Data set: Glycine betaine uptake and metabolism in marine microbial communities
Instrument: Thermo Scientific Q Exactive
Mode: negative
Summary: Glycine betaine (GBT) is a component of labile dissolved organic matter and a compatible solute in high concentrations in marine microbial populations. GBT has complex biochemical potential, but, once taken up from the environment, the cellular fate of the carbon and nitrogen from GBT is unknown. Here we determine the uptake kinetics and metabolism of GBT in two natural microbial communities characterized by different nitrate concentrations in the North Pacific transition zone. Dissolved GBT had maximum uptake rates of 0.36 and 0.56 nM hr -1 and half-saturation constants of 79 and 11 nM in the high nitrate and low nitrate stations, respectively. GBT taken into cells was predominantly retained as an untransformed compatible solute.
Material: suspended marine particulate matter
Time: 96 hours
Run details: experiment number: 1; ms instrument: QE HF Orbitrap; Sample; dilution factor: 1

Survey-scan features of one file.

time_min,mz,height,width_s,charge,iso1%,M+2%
16.11,74.0235,1.8e5,20,-,-,-
16.11,121.0397,1.4e5,8,-,-,-
16.13,101.0233,1.8e5,35,-,-,-
16.13,99.9247,1.4e5,12,-,-,-
16.16,87.0188,1.2e5,8,-,-,-
16.16,248.9225,1.2e5,5,-,-,-
16.17,227.9799,2.5e5,24,-,-,-
16.17,61.0089,1.5e5,19,-,-,-
16.19,131.0354,6.3e5,4,-,-,-
16.19,120.0556,5.8e5,5,-,-,-
16.19,118.0400,5.8e5,4,-,-,-
16.19,171.0670,4.7e5,4,-,-,-
16.19,157.0511,4.4e5,5,-,-,-
16.19,133.0510,3.9e5,14,-,-,-
16.19,147.0668,3.3e5,17,-,-,-
16.19,189.0776,2.9e5,10,-,-,-
16.19,187.0619,2.4e5,11,-,-,-
16.19,144.0558,2.3e5,15,-,-,-
16.19,172.0622,1.9e5,9,-,-,-
16.19,114.9351,1.8e5,28,-,-,-
16.19,61.0368,1.4e5,8,-,-,-
16.19,125.8989,1.0e5,16,-,-,-
16.19,112.9982,9.2e4,6,-,-,-
16.21,256.9468,2.0e5,10,-,-,-
16.22,60.8695,6.3e5,5,-,-,-
16.22,133.9842,1.7e5,44,-,-,-
16.22,198.9556,1.5e5,46,-,-,-
16.24,60.9739,1.7e5,14,-,-,-
16.24,162.9593,1.4e5,15,-,-,-
16.25,84.0079,1.6e5,29,-,-,-
16.25,171.1382,1.1e5,6,-,-,-
16.27,265.9103,1.8e5,70,-,-,-
16.28,253.9027,1.6e5,8,-,-,-
16.30,60.9567,3.0e5,34,-,-,-
16.30,122.9666,8.9e4,9,-,-,-
16.32,96.9686,4.3e5,84,-,-,-
16.32,138.0187,1.5e5,11,-,-,-
16.32,146.0237,1.3e5,8,-,-,-
16.33,61.0167,2.2e5,10,-,-,-
16.35,166.0535,1.1e5,36,-,-,-
16.36,120.0556,4.3e5,4,-,-,-
16.36,121.0508,3.8e5,6,-,-,-
16.36,244.9036,1.7e5,19,-,-,-
16.38,148.0507,6.5e5,5,-,-,-
16.38,65.0134,6.1e5,4,-,-,-
16.38,136.0506,5.3e5,5,-,-,-
16.38,163.0617,5.3e5,6,-,-,-
16.38,122.0349,5.0e5,6,-,-,-
16.38,134.0350,4.9e5,7,-,-,-
16.39,114.9352,1.9e5,11,-,-,-
16.43,304.9204,1.4e5,21,-,-,-
16.44,61.9984,2.0e5,18,-,-,-
16.46,60.9667,2.8e5,9,-,-,-
16.46,125.8989,1.5e5,9,-,-,-
16.46,253.9027,9.8e4,15,-,-,-
16.49,60.9568,3.3e5,28,-,-,-
16.49,73.0283,2.4e5,32,-,-,-
16.49,146.0715,2.3e5,8,-,-,-
16.49,96.0079,1.5e5,23,-,-,-
16.50,232.9241,1.1e5,8,-,-,-
16.52,92.0242,6.4e5,6,-,-,-
16.52,198.0781,2.2e5,5,-,-,-
16.52,87.0188,1.2e5,13,-,-,-
16.52,80.9156,1.2e5,16,-,-,-
16.54,120.0556,6.2e5,7,-,-,-
16.54,105.0447,5.7e5,8,-,-,-
16.54,133.0509,3.8e5,7,-,-,-
16.54,189.0776,3.0e5,8,-,-,-
16.54,90.0086,2.8e5,8,-,-,-
16.54,187.0619,2.1e5,14,-,-,-
16.54,190.0729,1.9e5,7,-,-,-
16.54,216.0887,1.7e5,8,-,-,-
16.54,92.0494,1.5e5,35,-,-,-
16.54,133.0397,1.5e5,8,-,-,-
16.54,150.0301,1.4e5,5,-,-,-
16.55,122.0349,6.7e5,6,-,-,-
16.55,150.0664,6.2e5,5,-,-,-
16.55,81.0446,6.1e5,7,-,-,-
16.55,82.0398,6.1e5,7,-,-,-
16.55,111.0553,5.9e5,6,-,-,-
16.55,107.0240,5.6e5,6,-,-,-
16.55,124.0506,5.6e5,3,-,-,-
16.55,110.0349,5.5e5,3,-,-,-
16.55,130.0400,5.4e5,8,-,-,-
16.55,123.0554,5.1e5,8,-,-,-
16.55,121.0509,4.9e5,8,-,-,-
16.55,65.9972,4.9e5,8,-,-,-
16.55,157.0512,4.9e5,7,-,-,-
16.55,175.0618,4.9e5,7,-,-,-
16.55,162.0665,4.8e5,5,-,-,-
16.55,95.0239,4.6e5,8,-,-,-
16.55,159.0669,4.6e5,7,-,-,-
16.55,108.0192,4.4e5,7,-,-,-
16.55,86.0236,4.2e5,9,-,-,-
16.55,186.0779,4.1e5,8,-,-,-
16.55,149.0460,4.1e5,4,-,-,-
16.55,171.0669,3.9e5,8,-,-,-
16.55,118.0400,3.8e5,8,-,-,-
16.55,125.0346,3.7e5,6,-,-,-
16.55,97.0396,3.5e5,6,-,-,-
16.55,138.0663,3.4e5,7,-,-,-
16.55,147.0667,3.3e5,9,-,-,-
16.55,121.0396,3.2e5,8,-,-,-
16.55,113.0345,2.9e5,3,-,-,-
16.55,99.0188,2.8e5,7,-,-,-
16.55,114.0185,2.8e5,15,-,-,-
16.55,177.0775,2.7e5,6,-,-,-
16.55,119.0240,2.6e5,8,-,-,-
16.55,93.0082,2.6e5,6,-,-,-
16.55,202.0731,2.6e5,8,-,-,-
16.55,111.0189,2.5e5,8,-,-,-
16.55,161.0460,2.5e5,6,-,-,-
16.55,172.0621,2.5e5,5,-,-,-
16.55,140.0456,2.3e5,8,-,-,-
16.55,173.0461,2.1e5,8,-,-,-
16.55,164.0457,2.1e5,5,-,-,-
16.55,134.0713,2.0e5,5,-,-,-
16.55,137.0347,1.9e5,10,-,-,-
16.55,139.0503,1.8e5,9,-,-,-
16.55,96.0555,1.7e5,5,-,-,-
16.55,117.0184,1.5e5,42,-,-,-
16.55,164.0822,1.5e5,5,-,-,-
16.55,120.0192,1.4e5,5,-,-,-
16.55,228.0890,1.2e5,5,-,-,-
16.55,174.0778,8.1e4,5,-,-,-
16.57,74.0235,2.8e5,10,-,-,-
16.57,245.9139,1.5e5,9,-,-,-
16.57,256.2365,1.0e5,8,-,-,-
16.58,346.8771,1.2e5,9,-,-,-
16.61,244.9034,2.0e5,11,-,-,-
16.61,105.9348,1.2e5,25,-,-,-
16.63,61.0031,4.0e5,9,-,-,-
16.63,236.9146,1.3e5,8,-,-,-
16.66,136.0506,4.1e5,4,-,-,-
16.66,190.9744,1.9e5,47,-,-,-
16.66,138.0187,1.3e5,13,-,-,-
16.66,61.9910,1.2e5,14,-,-,-
16.68,61.0270,4.1e5,35,-,-,-
16.69,266.4108,1.2e5,8,-,-,-
16.69,262.9076,8.2e4,10,-,-,-
16.71,173.9770,1.2e5,8,-,-,-
16.72,198.0780,1.7e5,13,-,-,-
16.74,203.9284,1.6e5,22,-,-,-
16.76,245.9139,1.4e5,11,-,-,-
16.79,110.0348,2.4e5,31,-,-,-
16.79,99.0188,2.0e5,32,-,-,-
16.79,97.0396,1.4e5,11,-,-,-
16.79,122.9664,1.4e5,30,-,-,-
16.79,117.0182,1.2e5,15,-,-,-
16.82,125.8990,8.1e4,8,-,-,-
16.85,112.9980,1.1e5,5,-,-,-
16.85,223.9247,9.8e4,5,-,-,-
16.87,172.0622,1.5e5,9,-,-,-
16.87,187.0619,1.4e5,24,-,-,-
16.87,236.9148,1.4e5,12,-,-,-
16.87,312.9021,1.1e5,17,-,-,-
16.87,244.9033,1.1e5,9,-,-,-
16.88,82.0286,5.2e5,13,-,-,-
16.90,162.9592,1.1e5,15,-,-,-
16.93,92.0494,1.8e5,29,-,-,-
16.93,173.0825,1.7e5,10,-,-,-
16.93,61.0090,1.5e5,14,-,-,-
16.93,152.0456,1.2e5,12,-,-,-
16.94,115.0753,3.6e5,18,-,-,-
16.94,60.9565,3.3e5,27,-,-,-
16.96,147.0667,2.6e5,17,-,-,-
16.96,93.0082,1.8e5,14,-,-,-
16.96,84.0079,1.6e5,28,-,-,-
16.96,149.0459,1.4e5,9,-,-,-
16.96,315.8839,1.3e5,18,-,-,-
16.96,338.8965,1.0e5,18,-,-,-
16.96,274.9094,9.2e4,8,-,-,-
16.99,114.9351,1.9e5,58,-,-,-
16.99,198.0782,1.5e5,4,-,-,-
16.99,164.0456,8.5e4,8,-,-,-
17.01,227.9839,2.0e5,8,-,-,-
17.01,202.0731,2.0e5,19,-,-,-
17.02,198.9556,1.7e5,35,-,-,-
17.04,61.0032,3.1e5,20,-,-,-
17.04,61.9982,2.4e5,8,-,-,-
17.04,112.9981,1.1e5,18,-,-,-
17.04,240.9463,9.3e4,8,-,-,-
17.04,257.9214,9.1e4,8,-,-,-
17.05,61.0038,2.5e5,10,-,-,-
17.05,189.0776,2.3e5,31,-,-,-
17.05,190.0728,1.5e5,15,-,-,-
17.07,61.0098,1.5e5,11,-,-,-
17.07,63.9995,1.4e5,5,-,-,-
17.07,129.0911,1.1e5,10,-,-,-
17.10,131.0353,4.1e5,6,-,-,-
17.10,245.9140,1.2e5,14,-,-,-
17.12,248.9224,1.5e5,20,-,-,-
17.12,225.0891,9.2e4,9,-,-,-
17.13,265.9103,2.3e5,19,-,-,-
17.15,228.9326,8.5e4,5,-,-,-
17.16,61.0270,3.4e5,61,-,-,-
17.16,61.0062,2.0e5,8,-,-,-
17.16,80.0105,1.7e5,16,-,-,-
17.18,75.9934,3.4e5,110,-,-,-
17.20,115.0390,1.7e5,19,-,-,-
